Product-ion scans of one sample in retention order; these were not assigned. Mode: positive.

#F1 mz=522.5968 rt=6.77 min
522.5939 100.00
520.9702 6.33
520.6600 10.76
520.0268 7.91
519.9807 7.59
519.3462 11.08
517.3968 8.86
480.0632 10.76
477.1969 7.59
458.1971 9.49
405.0273 6.96
396.7823 10.13
352.9665 11.08
347.1082 6.96
332.8334 6.96
330.8372 10.44
296.9196 8.23
293.1884 6.33
286.9790 9.18
282.2778 12.34
281.0586 5.38
267.2682 7.91
263.1485 7.59
249.8482 6.65
244.9215 11.08
226.9965 7.91
218.9200 11.08
209.8907 7.91
200.1505 7.59
199.0517 8.54
196.8664 12.02
187.0953 14.56
184.9845 10.76
153.0882 11.71
149.1310 10.76
136.0468 16.46

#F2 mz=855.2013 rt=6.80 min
855.2092 100.00
806.7839 6.75
780.0927 6.12
739.7051 9.07
704.7983 6.33
684.1035 6.54
683.9868 5.91
675.5313 6.75
661.0016 5.70
647.5176 5.70
632.5393 5.70
631.0109 7.59
569.9902 6.96
567.4454 7.17
519.0771 5.91
446.1082 5.91
430.0599 6.12
404.9738 7.39
394.2426 8.01
391.1338 5.91
372.0902 6.54
371.0921 8.01
359.0615 5.70
356.0737 6.12
355.0733 9.28
352.8876 7.81
342.7975 8.86
287.0409 7.17
275.8766 6.33
268.0015 7.81
266.9920 5.91
254.8278 7.17
231.0441 6.96
223.0558 10.76
193.9963 7.81
190.8959 8.23

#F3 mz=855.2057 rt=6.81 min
855.2061 100.00
805.8860 2.57
792.8262 3.16
712.3667 3.45
570.4128 2.93
570.3164 3.96
550.9310 2.57
515.1677 2.79
504.1048 2.93
503.0915 2.64
448.1165 4.62
447.1131 5.36
446.1194 7.78
445.1178 4.92
442.1003 2.49
438.1698 3.01
432.1025 2.49
430.1284 3.16
418.9938 4.62
405.8992 2.71
373.0800 3.81
372.1013 5.72
371.1001 9.32
359.0269 5.43
356.0696 7.04
355.0641 9.61
286.0326 3.08
285.0134 5.36
281.8466 2.93
281.2102 3.59
281.0536 5.21
278.9777 2.49
223.0606 3.52
216.9203 2.49
198.8661 3.96
80.9487 2.49

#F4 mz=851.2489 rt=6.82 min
780.5582 22.89
577.1393 15.14
536.9727 11.97
521.1545 19.71
489.0658 13.02
446.1146 30.98
445.1103 33.81
431.0811 11.97
430.1064 19.02
429.0909 21.13
386.1744 11.62
373.1036 20.42
372.0946 14.78
371.1444 12.32
371.1009 95.41
370.4174 13.38
369.1256 12.67
361.0343 19.02
359.0226 36.62
358.0596 17.25
357.0707 18.31
356.0634 20.42
355.0699 100.00
343.0105 14.09
301.0605 12.32
299.0598 24.29
297.0775 27.47
290.6973 13.38
282.0428 19.36
281.0523 46.48
250.1788 13.02
241.0785 13.02
224.0654 14.44
207.0355 11.97
167.0554 11.62
149.0489 14.44

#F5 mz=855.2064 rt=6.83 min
855.2036 100.00
818.2263 1.92
817.2170 2.73
689.1559 2.03
673.0131 2.38
657.7801 1.92
657.3742 1.92
588.8174 1.92
499.8353 2.09
447.0776 1.98
446.1221 2.73
430.0909 3.78
429.0856 3.72
373.0981 6.62
372.0981 6.62
371.1016 13.60
358.0594 2.67
357.0658 2.44
356.0691 6.92
355.0765 5.23
346.1451 2.09
344.0168 1.98
343.0191 4.30
300.0670 2.38
299.0594 4.36
297.0715 2.50
285.0042 1.86
281.0577 2.09
268.9950 1.86
226.0424 3.66
225.0643 3.02
223.0611 6.45
223.0300 2.32
136.0480 2.03
109.1032 2.09
80.9484 4.47

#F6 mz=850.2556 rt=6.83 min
711.5151 12.54
682.9431 9.04
682.3157 10.78
667.5580 13.42
652.0215 9.33
601.7661 9.33
579.1118 10.50
550.9037 10.21
521.1423 10.21
503.1060 11.66
451.8152 10.21
447.1329 9.33
445.1169 63.57
430.1004 29.44
429.0817 17.79
427.1510 9.91
389.1739 8.75
373.0804 13.71
372.0979 42.29
371.1013 73.49
359.0207 13.42
357.0692 19.53
356.9210 12.83
356.0617 27.42
355.0668 100.00
345.1279 9.04
301.0548 23.62
299.0649 17.79
293.8690 8.75
286.8923 13.42
281.0507 30.62
272.9793 9.62
223.0637 34.69
196.8700 8.75
117.9597 11.37
82.9482 14.58

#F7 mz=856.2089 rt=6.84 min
856.2095 100.00
854.4904 3.95
853.7102 5.93
853.2584 3.37
721.5929 3.95
711.5237 3.61
686.5991 5.00
663.9803 3.72
648.8738 6.40
621.3534 3.84
564.4399 3.37
545.7521 3.72
492.7299 3.61
447.1366 4.89
391.2040 4.19
389.2082 3.72
388.8101 4.42
381.7963 3.72
375.0950 5.35
373.1005 6.05
372.0995 8.37
371.1892 4.19
371.1527 4.89
371.1010 5.58
355.0710 4.65
354.7303 3.95
344.9620 3.95
343.0230 3.84
299.0802 7.21
288.9435 3.37
256.8163 7.21
241.1019 3.61
226.9546 3.95
224.0640 6.28
186.9732 4.89
152.0248 3.61

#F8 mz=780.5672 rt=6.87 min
778.8328 9.88
777.4182 6.99
776.5529 7.71
751.6252 7.95
741.4133 7.71
721.5660 11.33
721.4731 27.95
652.9273 11.57
645.2245 9.64
639.5380 8.19
610.0893 7.47
603.3269 8.44
599.4937 8.44
597.4916 29.39
585.3176 6.99
577.5003 7.23
575.5222 7.23
541.0284 8.19
506.9474 8.44
488.7205 7.71
465.2535 9.88
439.0048 7.23
415.2695 7.23
388.8508 8.67
387.2803 7.71
373.0494 7.71
371.0952 9.16
359.0222 9.16
353.1994 6.74
332.8376 6.99
294.9045 10.12
293.8695 8.19
270.0559 6.74
216.9193 6.99
190.9161 6.74
184.0715 100.00

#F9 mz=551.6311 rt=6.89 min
551.6328 100.00
549.6044 5.34
549.4379 9.62
549.2425 7.69
530.9756 6.20
530.4698 4.92
505.2361 7.27
484.0261 6.20
434.9804 7.48
425.9842 7.69
425.9382 5.77
417.2581 7.27
393.1574 6.62
384.7564 8.12
384.1954 5.13
382.7025 10.26
381.0663 7.48
337.1323 6.62
327.1434 4.92
320.9178 5.13
318.9465 8.12
313.3204 4.49
313.1786 5.34
303.8274 11.75
270.1100 5.13
264.8580 7.69
256.9375 4.70
252.9020 5.34
237.1112 11.12
216.9191 4.49
213.9762 6.20
205.0811 10.26
193.9844 4.49
161.0900 5.56
136.0439 7.69
80.9502 6.62

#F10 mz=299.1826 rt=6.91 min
299.1862 100.00
297.2371 17.24
287.3481 5.02
282.2772 9.09
275.0173 5.02
256.2690 8.78
237.0218 5.96
180.9635 5.96
136.9816 12.23
129.9860 11.60
126.0168 10.35

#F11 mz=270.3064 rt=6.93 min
242.2437 96.50
80.9490 100.00

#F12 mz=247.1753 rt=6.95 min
238.9041 4.51
204.8458 4.79
194.8735 4.79
187.9922 6.35
165.1137 6.35
163.9644 4.65
129.9390 4.94
125.0869 16.64
124.0850 100.00
124.0549 4.79
107.9708 5.08
80.9487 22.29

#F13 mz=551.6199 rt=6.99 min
512.9863 43.99
460.1459 73.99
416.9093 50.00
408.9006 53.99
404.8995 46.01
395.9630 38.01
373.8862 76.01
367.1634 100.00
344.8625 36.01
328.3344 70.00
325.1713 80.00
323.0033 50.00
312.7280 56.01
309.9068 58.01
303.9157 58.01
299.3437 66.01
298.3461 100.00
283.2651 43.99
282.2785 60.00
254.8192 63.99
249.9400 70.00
249.0939 90.00
247.8994 50.00
221.1584 50.00
193.7675 41.99
184.9758 50.00
171.8982 67.97
90.9743 67.97

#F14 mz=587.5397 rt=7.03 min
585.5480 32.40
585.4826 47.90
584.7336 32.40
561.2665 33.80
544.9431 31.00
538.1921 31.00
498.8880 47.90
492.7431 38.02
477.1017 29.57
461.4286 32.40
418.9868 39.45
418.1044 33.80
402.7205 42.25
386.6938 42.25
367.1925 42.25
362.7879 35.23
347.0583 57.75
338.1033 60.55
316.8521 25.35
309.3322 25.35
300.1398 33.80
299.1374 100.00
278.8047 31.00
278.1120 32.40
274.8737 47.90
272.8725 26.76
254.9057 35.23
249.0045 39.45
247.9198 39.45
226.9539 47.90
226.9308 38.02
223.8899 70.45
217.0811 32.40
209.0733 54.92
190.8992 47.90
156.9966 45.08

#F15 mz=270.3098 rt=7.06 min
213.0112 100.00
196.9678 90.62
138.1057 71.85
80.9447 78.11

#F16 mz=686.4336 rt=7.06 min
686.4409 100.00
684.8820 22.31
683.4325 21.58
667.2617 27.33
649.1292 17.26
647.0144 15.83
644.0216 13.66
567.0142 18.70
565.3319 15.83
520.7388 13.66
518.9775 20.14
459.4211 17.99
453.3264 13.66
442.8628 30.23
441.1403 25.90
437.1885 17.99
401.7744 17.26
395.7947 25.90
379.0724 15.11
372.8242 18.70
359.8539 15.11
330.8439 17.99
328.8673 17.26
303.2971 15.11
293.9368 17.99
289.1229 20.14
287.9336 20.86
282.9789 21.58
278.8055 16.55
274.2803 17.99
274.0259 30.94
272.9336 33.82
226.9493 19.43
201.0238 25.19
200.8545 13.66
158.9671 25.90

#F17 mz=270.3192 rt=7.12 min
254.1383 96.97
231.0775 66.67
186.2149 96.97
185.2140 81.79
82.9464 100.00

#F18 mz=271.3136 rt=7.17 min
271.3152 100.00
254.2443 24.23
254.0638 19.26
225.1673 24.85
213.1127 23.61
186.2219 21.12
172.0841 31.69
136.0482 20.51
135.0190 22.36
107.9644 19.87

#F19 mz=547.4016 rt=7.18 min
545.4081 28.64
544.4772 15.62
513.4094 14.06
511.1954 11.98
504.0091 11.98
503.2961 12.50
483.1084 19.27
482.9545 11.46
479.7089 13.02
435.7352 14.06
431.1943 15.62
429.8027 13.02
393.8274 12.50
384.2425 15.10
372.8445 21.88
364.9809 12.50
361.7924 14.06
353.2676 14.06
348.0247 10.94
321.1628 17.71
314.9102 22.40
305.1376 100.00
298.3475 42.70
285.1246 17.71
283.8398 16.66
269.8965 11.98
260.8465 17.19
255.9301 21.88
254.9839 27.61
254.8195 10.94
244.9855 11.46
216.9221 29.69
206.8964 27.61
175.9576 13.54
114.1373 20.31
82.9459 19.79

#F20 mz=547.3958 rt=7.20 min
509.3797 22.80
504.9639 21.92
488.8792 22.80
484.7399 35.08
424.9636 28.08
424.0032 30.71
414.3104 33.33
412.8609 33.33
404.8158 21.06
383.2568 20.18
381.2953 37.72
379.9553 33.33
377.2019 28.96
374.8736 29.83
360.2107 21.92
343.2379 33.33
334.9146 23.68
324.1533 21.92
323.1103 30.71
305.1356 100.00
298.3478 32.45
297.3336 23.68
270.9805 26.32
255.9344 23.68
213.9848 28.08
206.8925 31.57
197.9703 25.44
196.8684 24.56
193.0110 58.79
187.9905 23.68
148.9772 30.71
138.9032 24.56
133.0856 29.83
90.9767 27.20
82.9424 20.18
80.9479 46.48

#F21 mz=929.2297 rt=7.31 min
929.2268 100.00
926.6863 8.21
912.1174 8.70
844.5923 6.22
842.3103 8.95
818.8906 5.97
811.0023 8.46
745.3535 8.21
655.0101 7.71
639.8081 8.95
560.9203 9.20
539.8726 7.71
539.7733 9.20
506.1951 6.47
488.6564 11.69
480.9937 8.70
458.7865 6.22
456.8648 8.21
452.9063 6.47
446.1548 7.46
431.0854 11.19
429.0956 6.71
425.9659 6.22
411.7215 5.97
373.1079 6.96
371.0969 45.26
359.0226 6.47
356.0656 24.62
355.0697 21.64
352.9269 9.20
316.0795 8.95
261.1040 8.70
225.8769 11.69
217.0826 6.96
208.8962 6.96
170.9608 5.97

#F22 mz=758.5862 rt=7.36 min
410.9828 4.23
369.9753 5.14
242.9465 5.03
219.0581 4.80
216.9300 8.23
185.0789 6.17
184.0734 100.00
147.0033 4.00
125.0008 4.80

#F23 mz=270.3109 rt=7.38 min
270.3148 100.00
207.2082 5.46
186.2162 13.73
153.0898 8.45
141.0921 3.70
114.1250 3.87

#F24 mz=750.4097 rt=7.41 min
712.3911 41.04
711.3860 40.21
710.3808 68.60
709.3865 100.00
709.3124 9.09
708.8018 7.99
694.3571 16.25
693.3544 24.52
655.3111 9.37
653.3190 12.95
637.3156 7.99
613.6603 7.71
574.3548 8.81
491.1986 8.26
487.1786 7.71
478.8517 8.81
473.1705 11.02
461.1031 7.99
453.1734 9.92
444.7267 10.74
392.2863 8.81
383.1194 9.37
375.7095 7.99
331.1484 23.96
326.7706 11.57
311.0195 10.19
250.8786 8.54
240.8570 9.37
226.9501 12.95
216.9249 9.92
200.9460 8.54
191.1450 14.05
184.8858 9.09
182.8974 9.64
175.1133 13.50
105.0707 8.81

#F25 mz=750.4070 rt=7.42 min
712.3810 48.51
711.3784 100.00
710.3790 78.71
709.3847 97.95
695.3369 15.69
693.3305 9.47
653.3206 13.32
634.6511 8.58
625.7563 7.69
590.9358 7.40
552.7426 12.43
514.7893 7.40
512.3120 11.54
495.0364 23.96
491.1777 7.40
478.8353 13.01
473.1368 13.32
462.8957 7.99
422.8116 8.28
419.1969 8.87
412.8433 11.24
399.7096 9.77
391.7342 8.28
386.1942 8.28
371.1628 12.13
331.1445 10.95
321.3024 7.99
317.0483 8.58
282.9048 8.28
271.0935 8.28
248.9046 11.54
232.8142 7.40
226.9447 11.83
184.8901 9.17
145.9968 11.24
90.9803 9.47

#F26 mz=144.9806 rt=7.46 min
144.9830 12.34
133.9195 4.11
132.9621 5.17
131.9601 12.73
123.9602 7.16
121.9658 100.00
116.9722 5.70
103.9530 5.30

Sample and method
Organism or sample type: Homo sapiens
Mass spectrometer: maXis
Preparation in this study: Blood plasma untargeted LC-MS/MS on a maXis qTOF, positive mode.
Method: LC-MS/MS positive mode maXis
Treatment: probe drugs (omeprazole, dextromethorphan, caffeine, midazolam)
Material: blood plasma
Clinical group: after antibiotics
Time: 060 min after dosing
Project: INN - Drug Metabolism Blood
